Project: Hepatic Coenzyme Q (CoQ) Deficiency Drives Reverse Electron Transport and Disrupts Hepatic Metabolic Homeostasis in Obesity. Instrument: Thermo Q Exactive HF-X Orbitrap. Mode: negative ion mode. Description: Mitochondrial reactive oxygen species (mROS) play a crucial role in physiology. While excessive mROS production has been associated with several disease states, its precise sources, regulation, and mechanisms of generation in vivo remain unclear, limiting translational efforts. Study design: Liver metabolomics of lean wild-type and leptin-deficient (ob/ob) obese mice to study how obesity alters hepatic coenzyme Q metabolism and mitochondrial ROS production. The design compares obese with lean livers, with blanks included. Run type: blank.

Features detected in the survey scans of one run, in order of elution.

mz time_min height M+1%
538.998 3.33 2.9e4 -
283.029 3.33 2.5e4 -
496.988 3.33 2.2e4 -
174.962 3.33 2.2e4 -
268.851 3.33 2.0e4 -
336.964 3.33 1.8e4 -
574.966 3.33 1.7e4 -
270.926 3.33 1.7e4 -
270.850 3.33 1.7e4 -
324.983 3.33 1.6e4 -
217.120 3.33 1.5e4 -
158.939 3.33 1.4e4 -
253.217 3.33 1.3e4 -
71.014 3.33 1.3e4 -
210.960 3.33 1.2e4 -
232.976 3.33 1.2e4 -
276.714 3.33 1.2e4 -
157.916 3.33 1.1e4 -
91.030 3.33 1.1e4 -
212.075 3.37 1.1e4 -
334.778 3.37 1.0e4 -
140.942 3.37 7.4e3 -
189.838 3.39 1.7e4 -
211.884 3.39 1.6e4 -
187.840 3.42 2.1e4 -
180.814 3.42 1.7e4 -
213.882 3.42 1.2e4 -
323.971 3.42 9.0e3 -
139.897 3.42 7.8e3 -
141.248 3.42 7.1e3 -
98.907 3.44 5.1e4 -
202.988 3.44 4.5e4 -
284.991 3.44 1.5e4 -
366.994 3.44 1.0e4 -
102.902 3.44 9.2e3 -
209.005 3.44 9.1e3 -
89.941 3.44 8.9e3 -
213.016 3.44 8.7e3 -
141.913 3.44 5.8e3 -
134.894 3.46 2.4e4 -
164.929 3.46 2.0e4 -
192.879 3.46 1.7e4 -
216.828 3.46 1.5e4 -
90.028 3.46 1.4e4 -
158.127 3.46 1.2e4 -
311.169 3.46 1.1e4 -
132.952 3.46 1.1e4 -
334.973 3.46 1.1e4 -
80.917 3.46 9.1e3 -
166.016 3.46 7.1e3 -
231.019 3.46 7.0e3 -
140.987 3.48 4.2e4 -
84.009 3.48 2.4e4 -
134.838 3.48 1.8e4 -
115.004 3.48 1.7e4 -
217.178 3.48 1.4e4 -
134.951 3.48 1.3e4 -
317.977 3.48 9.2e3 -
269.249 3.48 7.1e3 -
171.067 3.48 7.1e3 -
227.898 3.48 7.0e3 -
238.969 3.48 5.7e3 -
179.948 3.48 5.7e3 -
171.028 3.50 3.3e4 -
340.002 3.50 1.5e4 -
187.953 3.50 1.2e4 -
219.999 3.50 1.1e4 -
186.923 3.50 9.6e3 -
134.809 3.50 9.2e3 -
422.915 3.50 9.1e3 -
320.997 3.50 8.2e3 -
286.912 3.50 7.4e3 -
159.103 3.50 6.1e3 -
310.902 3.50 4.9e3 -
174.955 3.52 4.3e4 -
178.986 3.52 9.5e3 -
237.953 3.55 6.7e3 -
422.998 3.57 1.1e4 -
196.025 3.57 1.0e4 -
143.024 3.57 9.5e3 -
217.120 3.57 8.5e3 -
144.067 3.57 7.6e3 -
176.083 3.57 6.8e3 -
222.915 3.57 6.6e3 -
235.979 3.59 8.2e3 -
250.846 3.59 4.9e3 -
182.922 3.61 5.0e4 -
116.072 3.61 5.5e3 -
180.943 3.64 4.7e4 -
140.925 3.64 3.4e4 -
141.110 3.64 1.7e4 -
134.780 3.64 1.5e4 -
492.991 3.64 1.3e4 -
141.088 3.64 7.8e3 -
140.942 3.64 7.7e3 -
234.921 3.64 5.5e3 -
301.072 3.68 1.2e4 -
161.109 3.68 7.9e3 -
302.948 3.68 7.3e3 -
140.946 3.68 6.9e3 -
